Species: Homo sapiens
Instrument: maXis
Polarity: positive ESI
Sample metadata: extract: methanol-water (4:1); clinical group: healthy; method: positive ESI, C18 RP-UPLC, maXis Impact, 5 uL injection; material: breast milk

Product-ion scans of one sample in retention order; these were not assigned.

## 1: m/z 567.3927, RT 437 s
"93.0723","73";"131.0013","90";"167.0191","97";"265.1510","120";"267.1614","193";"274.0984","65";"283.1594","223";"285.1771","147";"301.1682","807";"302.1677","77";"303.1842","999";"304.1832","227";"305.1845","110";"321.1886","161";"325.2326","117";"333.6957","69";"339.2106","153";"357.2296","140";"359.2093","175";"373.2192","76";"427.9522","67";"567.3892","243"

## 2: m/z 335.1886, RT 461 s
"109.1067","80";"140.9819","69";"149.0116","87";"157.0159","62";"165.0089","138";"167.0023","86";"168.9928","68";"170.9951","80";"174.9898","118";"179.0208","60";"187.0021","78";"189.0084","92";"190.0148","59";"190.9982","79";"191.0371","85";"203.0140","72";"220.0256","59";"279.0972","71";"317.1802","750";"318.1848","178";"333.1473","65";"335.1899","999"

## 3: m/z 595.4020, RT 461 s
"317.1790","739";"318.1827","132";"335.1884","999";"336.1909","161";"337.1951","27"

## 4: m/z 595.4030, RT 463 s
"169.0531","23";"201.0225","24";"293.1655","20";"301.1448","35";"305.1434","39";"313.2601","26";"317.1789","878";"318.1811","111";"319.1757","34";"321.1852","30";"323.2006","36";"335.1880","999";"336.1936","194";"337.1715","38";"339.1654","36";"353.2005","41";"358.2377","21"

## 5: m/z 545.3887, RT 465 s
"257.1422","20";"285.2440","23";"297.1364","21";"301.1971","23";"303.2484","34";"317.1774","773";"318.1810","145";"319.1999","39";"320.2110","31";"335.1890","999";"336.1930","108";"337.1942","54";"353.2010","31"

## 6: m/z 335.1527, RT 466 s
"90.9454","97";"105.0323","106";"122.9771","155";"130.9993","129";"132.9797","100";"140.9815","235";"154.9707","99";"156.9769","121";"161.0097","163";"165.0094","118";"166.9807","100";"168.9920","169";"170.9961","211";"174.9910","230";"178.9805","137";"185.0115","131";"189.0161","176";"203.0014","103";"219.0319","106";"317.1779","999";"318.1814","413";"333.1601","141"

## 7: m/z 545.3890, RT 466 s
"125.0001","26";"131.0001","24";"193.1219","25";"232.2327","25";"238.9234","24";"240.0992","24";"243.1332","25";"256.0108","25";"317.1780","604";"317.2847","26";"318.1763","55";"335.1888","999";"335.2506","26";"336.1967","209";"337.1902","65";"337.2274","28";"339.2157","26";"355.1985","25";"374.3094","25";"439.1370","32";"502.3317","24";"503.0538","26"

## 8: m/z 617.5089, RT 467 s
"214.1135","100";"249.0739","117";"249.9962","107";"276.9504","115";"299.9988","98";"313.2704","127";"317.2261","123";"335.1888","156";"337.1612","100";"337.8766","104";"341.1796","479";"342.1873","121";"382.2538","105";"412.0084","104";"477.9953","129";"487.0193","125";"506.1719","100";"540.0043","655";"540.1046","102";"556.9050","93";"558.0214","117";"617.5097","999"

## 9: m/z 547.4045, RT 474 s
"144.9900","23";"167.0284","38";"182.0334","28";"184.0712","41";"218.9803","22";"293.1784","174";"294.1820","39";"295.1831","33";"309.0780","23";"311.1901","975";"312.1924","150";"329.1601","40";"329.1999","999";"330.2032","125";"331.2190","22";"336.1427","23";"344.1140","25";"347.2143","25";"409.1136","23";"439.1489","22";"488.1253","22";"504.3524","28"

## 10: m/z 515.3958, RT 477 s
"112.0290","121";"131.0023","248";"149.0109","249";"167.0252","128";"170.9984","87";"223.0496","367";"227.0412","103";"231.1405","404";"240.1490","118";"295.1939","225";"313.2040","212";"313.2729","145";"314.2088","155";"314.2715","69";"331.2150","999";"332.2155","104";"349.2204","220";"350.2594","888";"350.7622","128";"387.2443","260";"405.2469","174";"453.8114","73"

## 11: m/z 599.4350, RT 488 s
"184.0695","20";"186.9969","21";"319.1942","208";"321.2247","31";"337.2058","999";"337.3318","21";"338.2094","220";"339.2111","57";"355.2163","223";"356.2241","36"

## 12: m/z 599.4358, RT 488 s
"319.1950","337";"320.1982","67";"321.2310","32";"337.2056","999";"338.2094","165";"355.2172","247";"356.2178","50";"365.1110","32"

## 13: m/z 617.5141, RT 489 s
"189.0035","174";"191.0077","148";"205.0173","123";"225.0537","83";"239.0571","143";"262.0690","93";"319.1990","104";"333.1524","115";"334.1698","209";"335.1673","962";"336.1716","135";"337.1662","599";"339.2837","84";"340.2856","98";"353.1820","160";"354.1827","90";"355.2314","82";"358.2350","89";"361.2971","91";"477.9950","128";"540.0064","280";"617.5081","999"

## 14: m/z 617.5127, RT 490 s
"189.0092","90";"190.9992","73";"211.0653","57";"216.0238","59";"227.0372","81";"239.0564","71";"241.0594","63";"311.9489","74";"313.2690","170";"319.2009","72";"333.1456","106";"334.1599","155";"335.1701","459";"336.1815","96";"337.1666","334";"337.2107","58";"338.1727","135";"339.1606","180";"339.2870","65";"352.1745","104";"540.0045","247";"617.5135","999"

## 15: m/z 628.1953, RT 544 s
"167.0557","83";"223.0661","499";"225.0422","250";"227.0414","65";"268.9774","80";"281.0534","127";"285.0083","397";"286.0090","140";"287.0087","77";"297.0802","65";"299.0630","333";"300.0641","68";"301.0569","161";"303.0208","77";"355.0693","999";"356.0714","330";"357.0628","194";"359.0303","165";"360.0247","83";"361.0313","82";"371.1012","128";"374.0915","68"

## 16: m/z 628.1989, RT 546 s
"223.0665","333";"224.0688","124";"225.0435","290";"267.0031","150";"268.9774","98";"271.0426","79";"281.0500","192";"285.0097","214";"297.0839","113";"299.0631","336";"300.0709","180";"301.0591","92";"303.0232","121";"341.0161","111";"342.0194","77";"355.0710","999";"356.0701","192";"357.0668","205";"359.0287","187";"371.1067","118";"373.0818","112";"429.0945","166"

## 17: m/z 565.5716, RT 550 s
"101.0695","38";"121.1225","51";"145.0993","35";"159.1155","73";"188.1482","39";"281.2962","99";"282.2798","927";"283.2830","229";"284.8125","52";"298.3655","40";"299.3054","166";"300.3073","126";"309.3285","171";"310.3111","999";"311.2586","45";"311.3152","165";"315.0924","41";"327.3379","200";"365.0687","43";"454.9561","47";"503.7580","37";"565.5700","66"

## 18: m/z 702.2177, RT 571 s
"167.0547","130";"184.0749","999";"223.0645","480";"225.0440","346";"281.0519","104";"285.0100","290";"287.0057","96";"297.0850","90";"299.0649","527";"300.0644","177";"303.0270","97";"341.0191","141";"355.0704","758";"356.0686","247";"357.0717","169";"359.0280","452";"360.0293","108";"361.0281","130";"371.1045","157";"373.0851","121";"429.0854","235";"699.4606","76"

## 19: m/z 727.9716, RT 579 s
"119.0883","56";"155.1072","60";"157.1221","65";"184.0744","999";"185.0746","144";"240.1836","69";"263.2539","56";"266.2841","56";"282.2470","52";"337.2760","152";"339.2917","79";"346.2489","50";"361.2732","68";"362.2764","49";"365.3112","106";"399.2389","102";"426.8314","61";"473.2675","65";"533.3264","57";"685.4370","55";"705.9756","60";"727.9738","351"

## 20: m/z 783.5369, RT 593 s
"157.1214","258";"173.1220","59";"175.1346","94";"184.0729","999";"200.1257","72";"203.1272","110";"215.1632","78";"259.1612","67";"259.2079","74";"309.2560","64";"319.2159","58";"339.2848","58";"341.1862","67";"417.2495","98";"475.2878","101";"530.4337","78";"533.3286","123";"591.3895","76";"649.4094","135";"661.4689","62";"765.4952","97";"766.4994","77"

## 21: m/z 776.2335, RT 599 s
"167.0542","161";"223.0628","333";"225.0475","145";"226.0433","84";"281.0529","175";"285.0101","183";"287.0114","70";"297.0817","140";"299.0617","537";"300.0643","212";"301.0618","72";"303.0205","76";"341.0157","127";"355.0715","999";"356.0719","309";"357.0635","97";"359.0296","531";"360.0285","82";"371.1078","132";"373.0816","88";"415.0342","71";"429.0959","99"

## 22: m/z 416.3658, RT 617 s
"93.0683","25";"95.0849","32";"105.0728","24";"111.0575","25";"121.0692","24";"122.0732","49";"123.0796","50";"133.9724","23";"150.0665","147";"151.0762","999";"152.0829","81";"160.0920","27";"164.0857","55";"165.0912","36";"181.0328","25";"191.1088","381";"192.1055","25";"205.1242","49";"206.1304","33";"215.9114","26";"220.8800","25";"416.3670","191"
